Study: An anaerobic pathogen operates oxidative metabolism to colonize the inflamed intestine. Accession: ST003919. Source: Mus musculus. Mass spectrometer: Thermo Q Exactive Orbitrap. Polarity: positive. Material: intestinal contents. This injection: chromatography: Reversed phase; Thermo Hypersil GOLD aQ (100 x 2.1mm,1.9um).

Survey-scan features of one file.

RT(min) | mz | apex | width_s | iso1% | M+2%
1.05 | 252.1078 | 2.8e6 | 2 | - | -
1.05 | 248.1242 | 2.8e6 | 2 | - | -
1.05 | 133.0608 | 2.7e6 | 2 | - | -
1.05 | 432.1713 | 2.4e6 | 2 | - | -
1.05 | 258.1102 | 2.4e6 | 3 | - | -
1.05 | 204.0980 | 2.1e6 | 3 | - | -
1.05 | 786.2874 | 1.8e6 | 2 | - | -
1.05 | 333.1768 | 1.8e6 | 2 | - | -
1.05 | 234.1085 | 1.7e6 | 2 | - | -
1.05 | 800.2667 | 1.6e6 | 2 | 32 | -
1.05 | 207.0976 | 1.5e6 | 2 | - | -
1.05 | 278.0983 | 1.4e6 | 3 | - | -
1.05 | 188.1157 | 1.3e6 | 3 | - | -
1.05 | 580.2082 | 1.3e6 | 2 | - | -
1.05 | 225.1234 | 1.2e6 | 2 | - | -
1.05 | 563.2298 | 1.1e6 | 2 | - | -
1.05 | 506.2089 | 1.1e6 | 4 | - | -
1.05 | 503.2087 | 1.1e6 | 4 | - | -
1.05 | 145.5767 | 1.1e6 | 1 | - | -
1.05 | 234.0973 | 1.1e6 | 2 | - | -
1.05 | 445.2405 | 1.1e6 | 3 | - | -
1.05 | 846.3083 | 9.8e5 | 5 | - | -
1.05 | 239.1140 | 8.8e5 | 2 | - | -
1.05 | 166.0534 | 7.9e6 | 3 | - | -
1.05 | 652.2295 | 7.7e6 | 3 | 26 | 12
1.05 | 102.0551 | 5.1e6 | 3 | - | -
1.05 | 84.0449 | 4.8e6 | 3 | - | -
1.05 | 177.0871 | 3.9e6 | 2 | - | -
1.05 | 624.2347 | 3.8e6 | 2 | 27 | -
1.05 | 476.1975 | 3.6e6 | 2 | 19 | -
1.05 | 446.1869 | 3.2e6 | 2 | 17 | -
1.05 | 638.2138 | 3.0e6 | 2 | 23 | -
1.05 | 328.1060 | 3.0e6 | 3 | - | -
1.05 | 357.2244 | 2.9e6 | 2 | - | -
1.05 | 564.2136 | 2.2e6 | 3 | - | -
1.05 | 74.0600 | 2.1e6 | 3 | - | -
1.05 | 610.2190 | 2.0e6 | 2 | - | -
1.05 | 470.1983 | 1.7e6 | 2 | - | -
1.05 | 189.0871 | 1.7e6 | 3 | - | -
1.05 | 536.2186 | 1.6e6 | 2 | - | -
1.05 | 295.1136 | 1.5e6 | 3 | - | -
1.05 | 181.1078 | 1.3e6 | 2 | - | -
1.05 | 244.1405 | 1.3e6 | 2 | - | -
1.05 | 88.0397 | 1.0e6 | 3 | - | -
1.05 | 164.0919 | 9.3e5 | 3 | - | -
1.05 | 179.1160 | 9.3e5 | 2 | - | -
1.05 | 193.1548 | 9.3e5 | 1 | - | -
1.05 | 192.0697 | 9.1e5 | 3 | - | -
1.05 | 489.1928 | 8.7e5 | 3 | - | -
1.06 | 490.1768 | 4.5e6 | 2 | 17 | -
1.06 | 248.0878 | 4.1e6 | 3 | - | -
1.06 | 183.0865 | 4.0e6 | 3 | - | -
1.06 | 115.0632 | 3.2e6 | 2 | - | -
1.06 | 618.2353 | 1.7e6 | 2 | - | -
1.06 | 264.1190 | 1.4e6 | 3 | - | -
1.06 | 278.1533 | 1.3e6 | 2 | - | -
1.06 | 417.1602 | 1.2e6 | 3 | - | -
1.06 | 547.1982 | 1.2e6 | 3 | - | -
1.06 | 476.1611 | 1.2e6 | 2 | - | -
1.06 | 76.0758 | 1.1e6 | 2 | - | -
1.06 | 194.6497 | 1.1e6 | 2 | - | -
1.06 | 255.1074 | 1.0e6 | 4 | - | -
1.06 | 231.1453 | 6.1e6 | 2 | - | -
1.06 | 221.0769 | 4.5e6 | 3 | - | -
1.06 | 221.1133 | 3.1e6 | 2 | - | -
1.06 | 198.0973 | 3.1e6 | 4 | - | -
1.06 | 343.1235 | 2.9e6 | 5 | - | -
1.06 | 163.0602 | 2.8e6 | 4 | - | -
1.06 | 357.1391 | 2.8e6 | 4 | 19 | -
1.06 | 462.1817 | 2.6e6 | 2 | - | -
1.06 | 145.0496 | 2.4e6 | 4 | - | -
1.06 | 695.2353 | 2.3e6 | 3 | 39 | -
1.06 | 347.2289 | 1.9e6 | 2 | - | -
1.06 | 317.2183 | 1.5e6 | 2 | - | -
1.06 | 386.1668 | 1.4e6 | 2 | - | -
1.06 | 187.6237 | 1.3e6 | 2 | - | -
1.06 | 494.2093 | 1.2e6 | 3 | - | -
1.06 | 333.2132 | 1.2e6 | 2 | - | -
1.06 | 402.1610 | 1.2e6 | 3 | - | -
1.06 | 214.1299 | 1.2e6 | 2 | - | -
1.06 | 766.2723 | 1.2e6 | 3 | - | -
1.06 | 595.2275 | 1.1e6 | 3 | - | -
1.06 | 304.1140 | 1.0e6 | 2 | - | -
1.06 | 435.1903 | 9.2e5 | 3 | - | -
1.06 | 398.2033 | 8.7e5 | 2 | - | -
1.06 | 157.0609 | 8.7e5 | 2 | - | -
1.07 | 175.0715 | 8.0e6 | 3 | 8 | -
1.07 | 310.1132 | 4.9e6 | 4 | 12 | -
1.07 | 505.1765 | 4.3e6 | 4 | - | -
1.07 | 287.1349 | 4.3e6 | 3 | - | -
1.07 | 203.1027 | 3.6e6 | 3 | - | -
1.07 | 487.1658 | 3.2e6 | 4 | 18 | -
1.07 | 133.0738 | 2.4e6 | 2 | - | -
1.07 | 361.1829 | 2.2e6 | 3 | - | -
1.07 | 245.1358 | 2.2e6 | 2 | - | -
1.07 | 369.1503 | 2.1e6 | 3 | - | -
1.07 | 281.0802 | 1.8e6 | 4 | - | -
1.07 | 220.0817 | 1.6e6 | 6 | - | -
1.07 | 363.1145 | 1.4e6 | 4 | - | -
1.07 | 857.2878 | 1.2e6 | 2 | - | -
1.07 | 395.1232 | 1.1e6 | 3 | - | -
1.07 | 472.1664 | 1.1e6 | 2 | - | -
1.07 | 282.1183 | 1.0e6 | 3 | - | -
1.07 | 335.1196 | 9.6e5 | 4 | - | -
1.07 | 325.1129 | 6.9e6 | 4 | 15 | -
1.07 | 319.1248 | 4.6e6 | 6 | 12 | -
1.07 | 195.0864 | 4.4e6 | 4 | - | -
1.07 | 212.1129 | 3.3e6 | 3 | - | -
1.07 | 202.0711 | 3.0e6 | 3 | - | -
1.07 | 180.0867 | 1.9e6 | 4 | - | -
1.07 | 261.1083 | 1.7e6 | 4 | - | -
1.07 | 81.0340 | 1.6e6 | 4 | - | -
1.07 | 306.0931 | 1.5e6 | 4 | - | -
1.07 | 339.1398 | 1.4e6 | 3 | - | -
1.07 | 651.2454 | 1.1e6 | 3 | - | -
1.07 | 88.0761 | 1.0e6 | 2 | - | -
1.07 | 174.1183 | 9.8e5 | 2 | - | -
1.07 | 636.2458 | 8.9e5 | 2 | - | -
1.08 | 249.1558 | 5.3e6 | 2 | - | -
1.08 | 104.0707 | 4.9e6 | 3 | - | -
1.08 | 85.0289 | 4.4e6 | 4 | - | -
1.08 | 269.1132 | 4.1e6 | 3 | 14 | -
1.08 | 342.1396 | 3.9e6 | 4 | 16 | -
1.08 | 97.0286 | 3.7e6 | 4 | - | -
1.08 | 162.0762 | 2.7e6 | 4 | - | -
1.08 | 218.1137 | 2.4e6 | 3 | - | -
1.08 | 171.0765 | 2.3e6 | 3 | - | -
1.08 | 109.0284 | 2.3e6 | 3 | - | -
1.08 | 218.1249 | 2.3e6 | 2 | - | -
1.08 | 184.0639 | 2.2e6 | 3 | - | -
1.08 | 376.1461 | 2.1e6 | 4 | 23 | -
1.08 | 329.1567 | 1.9e6 | 3 | - | -
1.08 | 620.2395 | 1.7e6 | 3 | - | -
1.08 | 260.1242 | 1.6e6 | 7 | - | -
1.08 | 244.1293 | 1.5e6 | 3 | - | -
1.08 | 286.1133 | 1.5e6 | 6 | - | -
1.08 | 330.1395 | 1.5e6 | 3 | - | -
1.08 | 359.1673 | 1.4e6 | 2 | - | -
1.08 | 303.2026 | 1.2e6 | 2 | - | -
1.08 | 255.0976 | 1.2e6 | 2 | - | -
1.08 | 310.1761 | 1.2e6 | 2 | - | -
1.08 | 390.1618 | 1.1e6 | 6 | - | -
1.08 | 323.1451 | 1.1e6 | 3 | - | -
1.08 | 214.0922 | 9.5e5 | 4 | - | -
1.08 | 258.1562 | 9.3e5 | 2 | - | -
1.08 | 272.0877 | 9.1e5 | 4 | - | -
1.08 | 1026.3718 | 8.6e5 | 3 | - | -
1.08 | 222.0973 | 5.2e6 | 3 | - | -
1.08 | 249.0718 | 5.0e6 | 4 | - | -
1.08 | 160.0969 | 2.8e6 | 3 | - | -
1.08 | 322.1431 | 2.2e6 | 2 | - | -
1.08 | 335.1560 | 1.6e6 | 3 | - | -
1.08 | 143.0816 | 1.4e6 | 3 | - | -
1.08 | 739.2617 | 1.3e6 | 3 | - | -
1.08 | 472.2029 | 1.2e6 | 3 | - | -
1.08 | 159.0514 | 1.1e6 | 3 | - | -
1.08 | 302.1347 | 9.1e5 | 3 | - | -
1.08 | 753.2408 | 8.8e5 | 3 | - | -
1.08 | 179.0551 | 8.7e5 | 3 | - | -
1.08 | 407.1773 | 8.5e5 | 2 | - | -
1.08 | 127.0390 | 3.6e6 | 4 | - | -
1.08 | 337.1604 | 2.8e6 | 2 | - | -
1.08 | 186.0762 | 2.2e6 | 3 | - | -
1.08 | 359.1561 | 1.7e6 | 4 | - | -
1.08 | 174.1126 | 1.3e6 | 3 | - | -
1.08 | 303.1186 | 1.2e6 | 4 | - | -
1.08 | 231.0976 | 1.2e6 | 3 | - | -
1.08 | 416.1775 | 1.1e6 | 3 | - | -
1.08 | 291.1298 | 1.1e6 | 4 | - | -
1.08 | 796.2828 | 9.4e5 | 4 | 60 | -
1.08 | 378.1334 | 9.1e5 | 4 | - | -
1.08 | 605.2036 | 8.6e5 | 4 | - | -
1.09 | 191.1027 | 6.2e6 | 3 | 11 | -
1.09 | 198.0874 | 5.9e6 | 3 | - | -
1.09 | 70.0652 | 5.3e6 | 3 | - | -
1.09 | 246.1085 | 2.9e6 | 5 | - | -
1.09 | 246.0609 | 1.9e6 | 5 | - | -
1.09 | 313.1141 | 1.5e6 | 3 | - | -
1.09 | 206.1521 | 1.5e6 | 5 | - | -
1.09 | 322.1244 | 1.4e6 | 6 | - | -
1.09 | 272.1345 | 1.3e6 | 4 | - | -
1.09 | 238.0922 | 1.2e6 | 5 | - | -
1.09 | 203.6098 | 9.7e5 | 2 | - | -
1.09 | 144.0656 | 8.9e5 | 3 | - | -
1.09 | 353.1554 | 8.6e5 | 6 | - | -
1.09 | 767.2564 | 5.2e6 | 3 | 28 | 11
1.09 | 138.0551 | 3.3e6 | 4 | - | -
1.09 | 330.1169 | 1.5e6 | 4 | - | -
1.09 | 436.1675 | 1.4e6 | 4 | - | -
1.09 | 200.1395 | 1.3e6 | 2 | - | -
1.09 | 364.0985 | 1.3e6 | 5 | - | -
1.09 | 619.2195 | 1.2e6 | 2 | - | -
1.09 | 379.1459 | 1.2e6 | 4 | - | -
1.09 | 357.1517 | 1.1e6 | 1 | - | -
1.10 | 190.1075 | 6.4e6 | 3 | 9 | -
1.10 | 258.1449 | 5.6e6 | 2 | 12 | -
1.10 | 314.1094 | 4.8e6 | 3 | 17 | -
1.10 | 267.1088 | 3.1e6 | 3 | - | -
1.10 | 140.0707 | 3.1e6 | 2 | - | -
1.10 | 150.0775 | 2.1e6 | 2 | - | -
